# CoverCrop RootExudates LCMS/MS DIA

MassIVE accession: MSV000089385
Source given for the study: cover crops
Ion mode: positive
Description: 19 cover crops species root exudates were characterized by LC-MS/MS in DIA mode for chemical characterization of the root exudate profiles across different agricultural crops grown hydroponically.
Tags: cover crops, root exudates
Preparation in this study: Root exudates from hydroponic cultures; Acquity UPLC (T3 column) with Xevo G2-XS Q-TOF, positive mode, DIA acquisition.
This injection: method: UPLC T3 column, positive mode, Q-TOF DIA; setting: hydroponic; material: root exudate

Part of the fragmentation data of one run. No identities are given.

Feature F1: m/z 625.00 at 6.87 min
91.0542 (72)  115.0543 (67)  131.0854 (76)  149.0233 (428)  149.0950 (92)  189.0547 (121)  207.0651 (359)  242.1898 (105)  254.1898 (221)  255.1486 (86)  256.2056 (172)  256.2631 (119)  265.1073 (248)  266.1901 (257)  268.2054 (272)  270.2208 (145)  272.2368 (523)  273.2405 (108)  274.2736 (999)  275.2771 (177)  280.2036 (205)  282.2203 (138)  284.2368 (458)  285.2404 (86)  286.2522 (223)  296.2357 (82)  297.0386 (174)  308.2215 (74)  328.2475 (118)  355.0809 (138)  382.1981 (125)  413.1226 (82)  453.1143 (372)  454.1179 (77)  511.1563 (540)  512.1602 (133)

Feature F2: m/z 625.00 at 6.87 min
91.0543 (63)  115.0545 (60)  121.0285 (78)  149.0232 (596)  149.0939 (69)  189.0545 (197)  207.0652 (394)  242.1901 (62)  252.1798 (83)  254.1900 (178)  256.2051 (110)  256.2631 (119)  265.1071 (247)  266.1904 (184)  268.2054 (215)  270.2209 (119)  272.2370 (443)  273.2398 (84)  274.2736 (999)  275.2770 (180)  280.2038 (155)  282.2206 (107)  284.2366 (384)  285.2402 (75)  286.2523 (209)  296.2357 (68)  297.0389 (316)  327.1407 (85)  328.2467 (90)  355.0804 (244)  382.1982 (179)  413.1226 (142)  453.1143 (611)  454.1179 (139)  511.1558 (424)  512.1606 (111)

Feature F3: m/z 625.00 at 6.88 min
121.0281 (129)  149.0231 (850)  149.0939 (78)  150.0268 (69)  189.0545 (293)  207.0651 (524)  236.1433 (73)  254.1898 (195)  256.2046 (92)  256.2632 (110)  265.1073 (281)  266.1902 (165)  268.2055 (220)  270.2208 (113)  272.2370 (479)  273.2402 (96)  274.2738 (926)  275.2770 (150)  280.2048 (145)  282.2204 (105)  284.2367 (395)  285.2398 (71)  286.2523 (231)  296.2367 (73)  297.0388 (488)  298.0428 (74)  327.1412 (160)  355.0806 (385)  382.1986 (225)  413.1223 (232)  453.1144 (999)  454.1181 (215)  469.0805 (74)  475.0966 (92)  511.1567 (361)  512.1599 (84)

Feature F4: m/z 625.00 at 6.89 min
121.0288 (123)  149.0233 (814)  150.0269 (61)  189.0552 (280)  207.0654 (491)  229.0470 (58)  236.1437 (111)  252.1801 (63)  254.1908 (155)  256.2059 (70)  265.1080 (213)  266.1904 (137)  268.2060 (176)  270.2211 (99)  272.2374 (412)  273.2401 (71)  274.2739 (486)  275.2778 (82)  280.2053 (122)  282.2209 (87)  284.2372 (326)  285.2406 (67)  286.2528 (169)  296.2370 (63)  297.0394 (460)  298.0430 (72)  327.1417 (186)  355.0812 (387)  356.0849 (67)  382.1988 (169)  413.1231 (220)  453.1152 (999)  454.1181 (214)  469.0812 (71)  475.0975 (99)  511.1574 (198)

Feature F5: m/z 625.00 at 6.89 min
121.0283 (119)  149.0232 (765)  150.0267 (58)  189.0551 (254)  207.0652 (447)  230.2476 (89)  236.1434 (178)  252.1778 (56)  254.1908 (148)  256.2052 (65)  265.1077 (169)  266.1899 (130)  268.2056 (159)  270.2215 (90)  272.2372 (381)  273.2401 (71)  274.2734 (260)  280.2050 (125)  282.2204 (89)  284.2367 (328)  285.2399 (58)  286.2521 (133)  296.2364 (60)  297.0391 (451)  298.0433 (67)  327.1415 (223)  355.0809 (358)  356.0848 (64)  380.1830 (116)  382.1986 (114)  413.1230 (226)  453.1146 (999)  454.1183 (218)  469.0811 (74)  475.0973 (96)  511.1573 (109)

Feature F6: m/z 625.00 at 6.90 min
121.0283 (117)  149.0234 (776)  149.0942 (73)  189.0553 (247)  207.0652 (467)  221.1199 (100)  230.2478 (148)  236.1436 (286)  252.1777 (70)  254.1903 (160)  256.2060 (73)  265.1074 (162)  266.1905 (160)  268.2051 (181)  270.2213 (107)  272.2369 (435)  273.2405 (88)  274.2729 (151)  280.2054 (149)  282.2205 (128)  284.2371 (404)  285.2408 (75)  286.2524 (134)  296.2364 (76)  297.0391 (440)  327.1412 (296)  355.0811 (356)  380.1825 (246)  381.1859 (72)  382.1971 (70)  413.1229 (221)  453.1147 (999)  454.1181 (216)  469.0807 (75)  475.0968 (102)  511.1573 (95)

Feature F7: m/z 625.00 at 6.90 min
91.0542 (98)  121.0286 (121)  149.0232 (798)  149.0947 (120)  189.0546 (229)  207.0649 (500)  221.1199 (179)  230.2476 (207)  236.1432 (486)  237.1468 (102)  250.1588 (112)  252.1825 (140)  254.1900 (222)  265.1079 (190)  266.1897 (228)  268.2051 (272)  270.2211 (156)  272.2371 (618)  273.2402 (117)  274.2712 (107)  280.2045 (224)  282.2208 (241)  284.2368 (586)  285.2403 (102)  286.2520 (165)  296.2356 (108)  297.0390 (414)  327.1411 (511)  355.0804 (348)  380.1822 (465)  381.1864 (122)  413.1217 (217)  453.1143 (999)  454.1172 (205)  475.0963 (105)  511.1568 (194)

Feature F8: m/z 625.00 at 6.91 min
105.0700 (148)  131.0852 (125)  149.0233 (683)  149.0951 (158)  189.0550 (195)  207.0650 (480)  221.1190 (226)  230.2480 (172)  236.1432 (581)  237.1464 (120)  250.1586 (151)  254.1900 (287)  256.2052 (144)  265.1084 (221)  266.1904 (297)  268.2057 (391)  270.2206 (197)  272.2369 (754)  273.2403 (140)  280.2051 (298)  282.2211 (310)  284.2366 (726)  285.2405 (149)  286.2519 (232)  296.2362 (133)  297.0390 (280)  327.1412 (999)  328.1450 (153)  349.1235 (172)  355.0808 (259)  380.1822 (520)  381.1866 (139)  413.1229 (177)  453.1144 (762)  454.1183 (165)  511.1563 (344)

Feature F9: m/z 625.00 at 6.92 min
91.0543 (66)  105.0700 (82)  115.0544 (59)  131.0848 (78)  149.0232 (316)  149.0951 (85)  189.0541 (91)  207.0650 (260)  221.1199 (125)  236.1433 (279)  252.1755 (64)  254.1902 (175)  256.2053 (83)  265.1081 (123)  266.1901 (157)  268.2056 (238)  270.2211 (104)  272.2369 (431)  273.2406 (86)  280.2055 (177)  282.2207 (166)  284.2367 (422)  285.2400 (79)  286.2519 (144)  296.2353 (74)  297.0390 (130)  308.2224 (61)  327.1410 (999)  328.1449 (146)  349.1230 (180)  355.0809 (108)  380.1821 (181)  413.1240 (73)  453.1146 (356)  454.1181 (73)  511.1570 (232)

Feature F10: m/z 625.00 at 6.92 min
91.0545 (44)  105.0698 (59)  131.0844 (49)  149.0233 (269)  149.0952 (54)  189.0541 (72)  207.0650 (183)  213.1581 (47)  221.1197 (69)  236.1434 (138)  252.1765 (42)  254.1903 (116)  256.2055 (77)  265.1073 (75)  266.1904 (115)  268.2059 (177)  270.2206 (74)  272.2369 (288)  273.2400 (54)  280.2050 (118)  282.2211 (97)  284.2366 (264)  285.2402 (52)  286.2523 (96)  296.2356 (48)  297.0392 (115)  308.2227 (55)  327.1412 (999)  328.1447 (146)  349.1228 (188)  355.0811 (91)  380.1822 (59)  413.1229 (55)  453.1146 (304)  454.1180 (67)  511.1567 (125)

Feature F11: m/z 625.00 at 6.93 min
105.0699 (53)  121.0283 (47)  149.0231 (293)  149.0941 (48)  189.0546 (86)  207.0648 (193)  213.1573 (40)  221.1199 (41)  236.1427 (81)  254.1898 (103)  256.2048 (78)  265.1075 (76)  266.1895 (99)  268.2052 (174)  270.2202 (64)  271.0787 (42)  272.2369 (247)  273.2404 (49)  280.2043 (115)  281.1360 (50)  282.2213 (79)  284.2367 (237)  285.2398 (48)  286.2518 (93)  296.2363 (47)  297.0393 (135)  308.2214 (44)  327.1407 (999)  328.1440 (149)  349.1229 (207)  355.0804 (105)  413.1225 (65)  453.1140 (357)  454.1177 (77)  475.0967 (45)  511.1569 (63)

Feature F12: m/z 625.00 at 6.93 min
105.0701 (50)  121.0282 (58)  131.0848 (47)  149.0232 (337)  149.0945 (47)  189.0549 (89)  207.0649 (203)  213.1581 (44)  236.1429 (69)  252.1746 (42)  254.1902 (107)  256.2055 (105)  258.2208 (48)  265.1083 (77)  266.1900 (102)  268.2059 (195)  270.2206 (72)  272.2370 (270)  273.2399 (48)  280.2042 (151)  281.1359 (56)  282.2203 (90)  284.2369 (269)  285.2405 (55)  286.2523 (112)  296.2357 (50)  297.0387 (150)  327.1409 (999)  328.1445 (146)  329.1427 (43)  349.1231 (215)  355.0809 (126)  413.1230 (78)  453.1144 (435)  454.1175 (95)  475.0975 (50)

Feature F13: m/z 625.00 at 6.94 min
91.0541 (62)  105.0697 (67)  121.0286 (77)  131.0848 (63)  149.0231 (419)  149.0946 (77)  189.0550 (113)  207.0651 (249)  236.1430 (99)  252.1755 (77)  254.1903 (159)  256.2057 (167)  258.2214 (82)  265.1086 (97)  266.1903 (148)  268.2056 (268)  270.2209 (102)  272.2372 (374)  273.2402 (67)  280.2044 (242)  281.1350 (66)  282.2200 (143)  284.2368 (398)  285.2395 (81)  286.2523 (170)  296.2361 (83)  297.0393 (191)  327.1410 (999)  328.1451 (144)  329.1399 (59)  349.1231 (229)  355.0810 (157)  413.1232 (96)  453.1146 (536)  454.1185 (117)  475.0961 (60)

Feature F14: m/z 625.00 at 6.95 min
91.0541 (109)  105.0702 (116)  115.0539 (105)  121.0292 (97)  128.0623 (107)  131.0850 (121)  149.0232 (559)  149.0948 (133)  189.0545 (134)  207.0648 (325)  221.1192 (129)  236.1434 (209)  252.1747 (107)  254.1901 (280)  256.2054 (267)  258.2214 (149)  265.1081 (129)  266.1898 (261)  268.2056 (457)  270.2210 (185)  272.2369 (654)  273.2401 (128)  280.2044 (430)  282.2192 (281)  284.2368 (725)  285.2402 (145)  286.2523 (340)  296.2354 (164)  297.0392 (222)  327.1409 (999)  328.1451 (145)  349.1229 (226)  355.0804 (206)  413.1224 (126)  453.1144 (722)  454.1180 (147)

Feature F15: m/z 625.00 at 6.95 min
91.0541 (146)  105.0700 (161)  115.0544 (153)  119.0854 (134)  128.0621 (135)  131.0849 (167)  149.0233 (617)  149.0955 (205)  189.0555 (147)  207.0648 (343)  221.1204 (209)  236.1424 (303)  252.1760 (194)  254.1899 (377)  256.2055 (319)  258.2212 (170)  265.1075 (151)  266.1902 (362)  268.2052 (605)  270.2202 (242)  272.2367 (857)  273.2398 (159)  280.2042 (542)  282.2187 (378)  284.2368 (999)  285.2403 (195)  286.2518 (481)  294.2191 (125)  296.2346 (250)  297.0392 (245)  327.1414 (587)  349.1240 (138)  355.0810 (205)  413.1228 (130)  453.1145 (721)  454.1171 (140)

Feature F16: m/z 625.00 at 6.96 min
91.0543 (158)  105.0696 (160)  115.0541 (142)  119.0858 (145)  121.1011 (140)  128.0619 (145)  131.0849 (173)  149.0231 (522)  149.0954 (211)  207.0652 (307)  221.1199 (209)  222.1263 (152)  236.1430 (323)  252.1756 (222)  254.1899 (353)  256.2055 (250)  258.2215 (171)  265.1078 (141)  266.1901 (385)  268.2055 (603)  269.2087 (125)  270.2207 (250)  272.2370 (876)  273.2401 (155)  280.2045 (488)  282.2193 (430)  284.2366 (999)  285.2398 (199)  286.2519 (528)  296.2344 (280)  297.0386 (223)  298.2525 (135)  327.1409 (243)  355.0811 (190)  453.1144 (645)  454.1173 (125)

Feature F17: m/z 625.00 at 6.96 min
91.0542 (174)  100.1123 (144)  105.0698 (178)  115.0540 (158)  119.0856 (166)  121.1014 (146)  128.0621 (149)  131.0851 (179)  149.0231 (494)  149.0951 (206)  207.0646 (258)  221.1199 (216)  222.1272 (222)  225.1959 (208)  236.1427 (299)  252.1751 (289)  254.1895 (378)  256.2053 (223)  258.2206 (168)  265.1088 (141)  266.1898 (402)  268.2056 (705)  269.2081 (148)  270.2209 (256)  272.2367 (879)  273.2399 (165)  280.2042 (440)  282.2198 (464)  284.2366 (999)  285.2401 (216)  286.2520 (511)  296.2337 (307)  297.0389 (179)  298.2516 (146)  355.0801 (142)  453.1144 (591)

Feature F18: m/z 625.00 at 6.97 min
84.0812 (144)  91.0543 (203)  100.1120 (308)  105.0698 (206)  115.0542 (186)  119.0854 (194)  121.1007 (139)  128.0619 (173)  131.0849 (178)  143.1172 (218)  149.0233 (346)  149.0953 (206)  207.0648 (195)  221.1199 (188)  222.1270 (272)  225.1956 (541)  236.1427 (245)  252.1750 (341)  254.1902 (388)  256.2053 (209)  258.2210 (163)  266.1899 (453)  268.2054 (857)  269.2085 (184)  270.2204 (256)  272.2368 (874)  273.2402 (164)  280.2048 (437)  282.2197 (444)  284.2366 (999)  285.2401 (212)  286.2522 (498)  296.2346 (281)  298.2517 (163)  362.1367 (146)  453.1146 (397)

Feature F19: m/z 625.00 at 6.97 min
83.0857 (156)  84.0812 (290)  91.0543 (224)  100.1121 (511)  105.0704 (216)  115.0545 (180)  119.0851 (201)  128.0618 (195)  131.0849 (205)  143.1176 (347)  149.0232 (181)  149.0959 (217)  221.1200 (152)  222.1273 (317)  225.1963 (999)  226.2011 (168)  236.1429 (177)  250.1588 (142)  252.1756 (315)  254.1903 (428)  256.2055 (190)  262.1621 (159)  266.1904 (443)  268.2058 (981)  269.2089 (209)  270.2205 (271)  272.2372 (817)  273.2414 (147)  280.2051 (442)  282.2199 (390)  284.2369 (946)  285.2403 (192)  286.2523 (470)  296.2349 (257)  298.2523 (159)  453.1149 (209)

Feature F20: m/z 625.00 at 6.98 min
83.0493 (107)  83.0856 (163)  84.0810 (256)  91.0543 (148)  100.1123 (488)  105.0702 (163)  115.0542 (135)  119.0857 (149)  128.0622 (162)  129.0690 (97)  131.0850 (119)  143.1174 (355)  149.0960 (143)  219.1014 (109)  222.1279 (251)  225.1963 (999)  226.1996 (155)  236.1436 (125)  250.1587 (109)  252.1763 (192)  254.1906 (327)  256.2060 (125)  262.1611 (117)  266.1905 (312)  268.2060 (766)  269.2087 (155)  270.2209 (194)  272.2372 (579)  273.2404 (100)  280.2055 (315)  282.2209 (255)  284.2370 (662)  285.2401 (133)  286.2525 (335)  296.2353 (169)  298.2521 (114)

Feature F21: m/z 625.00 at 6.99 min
83.0856 (151)  84.0812 (201)  91.0543 (139)  100.1123 (490)  105.0701 (137)  115.0540 (117)  119.0851 (129)  121.1006 (84)  128.0620 (133)  129.0695 (84)  131.0848 (108)  133.0994 (84)  143.1173 (347)  149.0956 (120)  219.1015 (100)  222.1266 (208)  225.1962 (999)  226.1996 (155)  236.1426 (113)  252.1756 (144)  254.1901 (337)  256.2049 (108)  266.1902 (280)  268.2055 (688)  269.2082 (150)  270.2206 (156)  272.2370 (512)  273.2403 (91)  280.2054 (268)  282.2207 (213)  284.2365 (633)  285.2398 (121)  286.2519 (302)  296.2350 (141)  298.2517 (100)  382.1988 (347)

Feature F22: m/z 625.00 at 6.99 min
83.0854 (109)  84.0810 (105)  91.0546 (99)  100.1120 (338)  105.0700 (90)  115.0543 (84)  119.0852 (86)  124.0761 (88)  128.0614 (78)  131.0847 (86)  143.1175 (236)  149.0962 (102)  219.1016 (77)  222.1267 (140)  225.1962 (677)  226.1992 (98)  236.1423 (77)  252.1754 (105)  254.1900 (278)  266.1901 (242)  268.2056 (512)  269.2083 (107)  270.2210 (132)  272.2373 (397)  278.1382 (91)  280.2050 (235)  282.2206 (163)  284.2367 (475)  285.2403 (94)  286.2527 (250)  296.2356 (109)  298.2513 (84)  326.1724 (81)  360.2164 (170)  382.1980 (999)  383.2013 (228)

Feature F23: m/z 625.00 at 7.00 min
83.0859 (31)  91.0546 (34)  100.1123 (96)  105.0698 (32)  115.0544 (29)  119.0857 (32)  124.0758 (75)  131.0849 (31)  143.1174 (66)  149.0961 (37)  152.1070 (32)  206.1534 (35)  222.1248 (47)  225.1960 (185)  252.1746 (46)  254.1904 (102)  256.2050 (33)  266.1905 (95)  268.2053 (174)  269.2083 (37)  270.2212 (56)  272.2368 (154)  278.1384 (96)  280.2041 (101)  282.2210 (63)  284.2368 (196)  285.2403 (39)  286.2520 (101)  296.2358 (44)  298.2527 (41)  326.1722 (76)  360.2163 (160)  361.2187 (36)  382.1982 (999)  382.3964 (30)  383.2013 (219)

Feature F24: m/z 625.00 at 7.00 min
91.0541 (21)  100.1121 (34)  105.0699 (21)  124.0758 (90)  143.1171 (24)  149.0957 (24)  152.1066 (34)  180.1011 (31)  206.1541 (42)  222.1214 (30)  225.1963 (64)  234.1843 (22)  252.1753 (34)  254.1901 (62)  256.2054 (22)  262.1761 (21)  266.1898 (61)  268.2056 (106)  270.2214 (37)  272.2371 (99)  278.1387 (107)  280.2039 (65)  282.2208 (42)  284.2369 (126)  285.2398 (25)  286.2522 (68)  296.2365 (29)  298.2520 (26)  308.2229 (22)  326.1721 (77)  360.2166 (170)  361.2194 (43)  382.1982 (999)  382.3962 (36)  383.2015 (228)  384.2046 (28)

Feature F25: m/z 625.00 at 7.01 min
124.0759 (86)  152.1065 (35)  180.1010 (31)  206.1538 (41)  222.1195 (24)  225.1960 (25)  234.1842 (23)  252.1746 (31)  254.1900 (46)  256.2060 (20)  262.1735 (29)  266.1901 (51)  268.2053 (74)  270.2210 (30)  272.2370 (81)  278.1385 (108)  280.2032 (59)  282.2203 (46)  284.2366 (103)  286.2520 (58)  296.2366 (26)  298.2525 (25)  308.2219 (38)  326.1721 (76)  360.2164 (178)  361.2191 (40)  382.1982 (999)  382.3960 (38)  383.2013 (236)  384.2039 (27)

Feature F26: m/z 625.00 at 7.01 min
105.0700 (21)  124.0759 (89)  149.0957 (24)  152.1070 (34)  180.1008 (32)  206.1543 (41)  222.1183 (21)  234.1852 (23)  252.1747 (39)  254.1905 (45)  256.2050 (23)  262.1698 (36)  266.1906 (55)  268.2054 (75)  270.2207 (32)  272.2372 (87)  278.1384 (106)  280.2035 (68)  282.2198 (64)  284.2366 (116)  285.2403 (24)  286.2524 (71)  296.2365 (26)  298.2523 (26)  308.2215 (59)  326.1726 (75)  360.2161 (175)  361.2192 (42)  382.1983 (999)  382.3960 (37)  383.2013 (227)  384.2041 (27)  472.3411 (31)

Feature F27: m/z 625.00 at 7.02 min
91.0539 (26)  105.0699 (26)  115.0541 (22)  119.0853 (22)  121.1006 (22)  124.0758 (76)  131.0846 (25)  149.0957 (29)  152.1068 (30)  180.1003 (26)  206.1537 (37)  252.1749 (64)  254.1906 (59)  256.2054 (25)  266.1905 (74)  268.2055 (97)  270.2212 (43)  272.2370 (109)  278.1383 (99)  280.2037 (86)  282.2205 (104)  284.2368 (149)  285.2398 (30)  286.2520 (101)  296.2367 (36)  298.2523 (34)  308.2220 (75)  326.1715 (66)  360.2166 (166)  361.2195 (37)  382.1982 (999)  382.3961 (33)  383.2014 (214)  384.2051 (25)  471.1992 (23)  472.3420 (44)

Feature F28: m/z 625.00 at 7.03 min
91.0544 (49)  105.0697 (41)  115.0539 (41)  119.0855 (44)  121.1004 (41)  124.0757 (82)  131.0850 (47)  149.0957 (63)  188.1432 (38)  206.1544 (40)  252.1752 (137)  254.1908 (110)  256.2051 (39)  262.1632 (49)  266.1904 (139)  268.2054 (177)  270.2261 (106)  272.2372 (208)  273.2408 (36)  278.1379 (96)  280.2043 (162)  282.2206 (181)  283.2242 (36)  284.2368 (266)  285.2400 (50)  286.2523 (203)  296.2366 (69)  298.2521 (67)  308.2229 (98)  326.1720 (74)  360.2161 (163)  361.2189 (41)  382.1978 (999)  383.2013 (214)  471.1993 (46)  472.3406 (55)

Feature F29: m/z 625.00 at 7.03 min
91.0545 (128)  105.0699 (99)  115.0541 (95)  116.0697 (230)  119.0854 (92)  121.1009 (96)  124.0763 (80)  131.0847 (124)  149.0956 (157)  188.1428 (230)  238.1588 (83)  252.1755 (316)  254.1901 (248)  256.2057 (88)  266.1902 (320)  268.2053 (420)  270.2355 (460)  272.2372 (462)  273.2408 (83)  278.1384 (94)  278.1895 (89)  280.2041 (359)  282.2205 (354)  284.2364 (560)  285.2401 (116)  286.2523 (427)  296.2360 (150)  298.2515 (151)  308.2237 (139)  309.1309 (100)  330.2638 (154)  360.2161 (162)  382.1976 (999)  383.2016 (213)  471.1978 (79)  472.3403 (79)

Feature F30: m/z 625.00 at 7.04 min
91.0542 (158)  93.0700 (105)  105.0702 (127)  115.0542 (136)  116.0703 (654)  119.0858 (127)  121.1008 (130)  131.0846 (176)  149.0960 (209)  188.1433 (469)  238.1581 (101)  252.1753 (337)  254.1905 (323)  256.2061 (114)  266.1906 (409)  268.2058 (558)  269.2086 (118)  270.2401 (999)  271.2435 (171)  272.2372 (564)  273.2409 (105)  278.1900 (159)  280.2037 (459)  282.2211 (353)  284.2367 (719)  285.2407 (144)  286.2523 (506)  296.2370 (174)  298.2526 (207)  309.1310 (166)  330.2635 (419)  331.1875 (119)  382.1976 (446)  383.2015 (103)  429.1895 (112)  491.2624 (100)

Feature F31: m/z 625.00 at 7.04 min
91.0542 (129)  93.0697 (72)  105.0701 (90)  115.0542 (90)  116.0703 (634)  117.0712 (78)  119.0856 (85)  121.1008 (102)  131.0854 (142)  149.0955 (159)  188.1433 (384)  238.1587 (75)  252.1750 (232)  254.1901 (243)  256.2055 (104)  266.1898 (315)  268.2057 (446)  269.2088 (88)  270.2407 (999)  271.2436 (161)  272.2373 (412)  273.2405 (72)  278.1896 (140)  280.2025 (330)  282.2206 (229)  284.2368 (512)  285.2394 (100)  286.2523 (341)  296.2370 (141)  298.2522 (154)  309.1310 (152)  330.2635 (433)  331.1870 (99)  331.2670 (82)  382.1991 (111)  429.1887 (129)

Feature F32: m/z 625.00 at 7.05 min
91.0544 (137)  93.0698 (80)  105.0696 (99)  115.0540 (107)  116.0703 (596)  119.0858 (97)  121.1006 (110)  128.0621 (76)  131.0851 (134)  149.0960 (155)  188.1433 (335)  238.1593 (84)  248.1427 (109)  252.1754 (205)  254.1903 (244)  256.2055 (125)  266.1906 (332)  268.2055 (465)  269.2088 (89)  270.2405 (999)  271.2439 (164)  272.2375 (412)  278.1906 (163)  280.2040 (348)  282.2209 (257)  284.2369 (516)  285.2403 (107)  286.2525 (336)  296.2374 (148)  298.2525 (176)  309.1311 (140)  330.2637 (427)  331.1861 (104)  331.2678 (75)  349.2295 (128)  429.1877 (153)

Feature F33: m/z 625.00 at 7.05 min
91.0540 (172)  105.0701 (158)  115.0545 (155)  116.0702 (581)  119.0856 (146)  121.0653 (129)  121.1008 (140)  131.0847 (181)  145.1003 (109)  149.0961 (214)  163.1115 (114)  188.1433 (319)  238.1588 (116)  248.1436 (253)  252.1748 (236)  254.1901 (348)  256.2049 (202)  266.1903 (487)  268.2055 (643)  269.2085 (134)  270.2394 (999)  271.2435 (156)  272.2370 (601)  278.1904 (208)  280.2044 (438)  282.2208 (377)  284.2365 (756)  285.2400 (154)  286.2525 (498)  296.2362 (257)  298.2523 (262)  309.1316 (165)  330.2634 (402)  331.1867 (112)  349.2297 (275)  429.1876 (286)

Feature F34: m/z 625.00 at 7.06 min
91.0543 (216)  105.0702 (212)  115.0540 (180)  116.0701 (412)  119.0853 (169)  121.1008 (195)  131.0853 (196)  149.0961 (244)  163.1116 (145)  188.1431 (219)  238.1589 (145)  240.2325 (601)  248.1432 (412)  252.1752 (241)  254.1897 (394)  256.2049 (237)  266.1903 (630)  267.1926 (134)  268.2056 (764)  269.2086 (144)  270.2361 (815)  272.2371 (706)  274.2527 (170)  278.1906 (201)  280.2049 (558)  282.2212 (523)  284.2369 (999)  285.2407 (180)  286.2524 (649)  294.2207 (134)  296.2368 (364)  298.2528 (346)  309.1306 (142)  330.2636 (288)  349.2294 (354)  429.1886 (437)

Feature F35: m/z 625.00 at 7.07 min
91.0540 (134)  105.0699 (141)  115.0541 (125)  116.0692 (112)  119.0852 (128)  121.1009 (112)  128.0621 (85)  131.0846 (109)  141.0696 (88)  149.0960 (151)  238.1586 (96)  240.2319 (999)  241.2346 (146)  248.1431 (312)  252.1749 (170)  254.1899 (263)  256.2047 (133)  266.1907 (389)  268.2050 (439)  270.2285 (296)  272.2370 (451)  274.2527 (138)  278.1903 (90)  280.2043 (331)  282.2206 (349)  284.2363 (608)  285.2411 (122)  286.2520 (422)  294.2196 (85)  296.2365 (253)  298.2527 (231)  349.2291 (152)  395.1667 (93)  423.2871 (103)  429.1884 (289)  445.2683 (156)

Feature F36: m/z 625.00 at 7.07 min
91.0540 (82)  105.0699 (80)  115.0548 (81)  119.0853 (73)  121.1004 (65)  128.0622 (58)  131.0849 (74)  145.1014 (51)  149.0959 (87)  206.0460 (50)  238.1590 (55)  240.2322 (999)  241.2351 (159)  248.1432 (168)  249.1467 (52)  252.1736 (113)  254.1898 (157)  256.2053 (72)  266.1906 (232)  268.2055 (267)  270.2230 (136)  272.2371 (249)  274.2528 (102)  280.2036 (212)  282.2209 (210)  284.2368 (367)  285.2400 (73)  286.2524 (259)  294.2208 (61)  296.2371 (178)  298.2537 (141)  349.2294 (54)  395.1673 (70)  423.2884 (102)  429.1883 (140)  445.2686 (147)

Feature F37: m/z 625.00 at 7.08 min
91.0544 (68)  105.0703 (74)  115.0538 (62)  119.0853 (62)  121.1008 (56)  131.0848 (60)  145.1008 (50)  149.0957 (83)  206.0470 (50)  222.1285 (49)  238.1581 (53)  240.2320 (999)  241.2354 (158)  248.1436 (124)  252.1738 (112)  254.1901 (164)  256.2052 (52)  264.1754 (54)  266.1907 (222)  268.2055 (240)  270.2223 (121)  272.2366 (218)  274.2524 (83)  280.2032 (226)  282.2207 (192)  284.2370 (339)  285.2406 (63)  286.2524 (243)  294.2201 (56)  296.2370 (136)  298.2539 (139)  395.1678 (67)  423.2882 (95)  429.1876 (83)  445.2695 (143)  571.2367 (66)

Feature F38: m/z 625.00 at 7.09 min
91.0544 (104)  105.0702 (104)  115.0542 (84)  119.0854 (91)  121.1012 (89)  131.0848 (98)  149.0962 (125)  222.1266 (109)  240.2324 (999)  241.2354 (158)  248.1439 (98)  250.1587 (75)  252.1744 (203)  254.1901 (257)  256.2056 (87)  264.1748 (87)  265.1086 (87)  266.1908 (341)  268.2061 (395)  269.2081 (79)  270.2216 (180)  272.2373 (335)  274.2531 (102)  280.2031 (359)  282.2213 (275)  284.2373 (510)  285.2406 (101)  286.2528 (403)  287.2570 (83)  294.2213 (92)  296.2366 (175)  298.2536 (230)  423.2905 (83)  445.2710 (105)  510.2690 (73)  571.2376 (120)

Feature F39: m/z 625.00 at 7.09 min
91.0544 (187)  105.0703 (198)  115.0551 (162)  119.0857 (159)  121.1012 (156)  128.0625 (140)  131.0852 (180)  149.0961 (215)  222.1284 (268)  238.1593 (136)  240.1748 (144)  240.2325 (999)  241.2356 (154)  250.1598 (144)  252.1748 (336)  254.1907 (430)  256.2055 (183)  264.1736 (138)  265.1090 (165)  266.1906 (599)  268.2061 (734)  269.2091 (136)  270.2215 (332)  272.2375 (611)  274.2525 (154)  280.2038 (588)  282.2210 (469)  284.2373 (927)  285.2411 (176)  286.2530 (767)  294.2212 (166)  296.2369 (288)  298.2528 (419)  510.2704 (141)  513.2774 (151)  571.2357 (170)

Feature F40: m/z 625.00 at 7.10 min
91.0547 (204)  105.0700 (203)  115.0550 (185)  119.0859 (175)  121.1010 (176)  131.0853 (203)  149.0957 (254)  222.1281 (455)  223.1326 (160)  238.1579 (155)  240.1742 (155)  240.2327 (569)  250.1597 (172)  252.1753 (410)  254.1937 (513)  256.2054 (242)  264.1747 (153)  265.1078 (177)  266.1908 (654)  268.2061 (817)  269.2093 (169)  270.2223 (373)  272.2374 (671)  274.2526 (165)  280.2053 (641)  282.2218 (551)  284.2371 (999)  285.2403 (200)  286.2530 (915)  287.2570 (181)  294.2202 (173)  296.2370 (315)  298.2529 (487)  309.1320 (223)  509.1433 (159)  513.2778 (159)
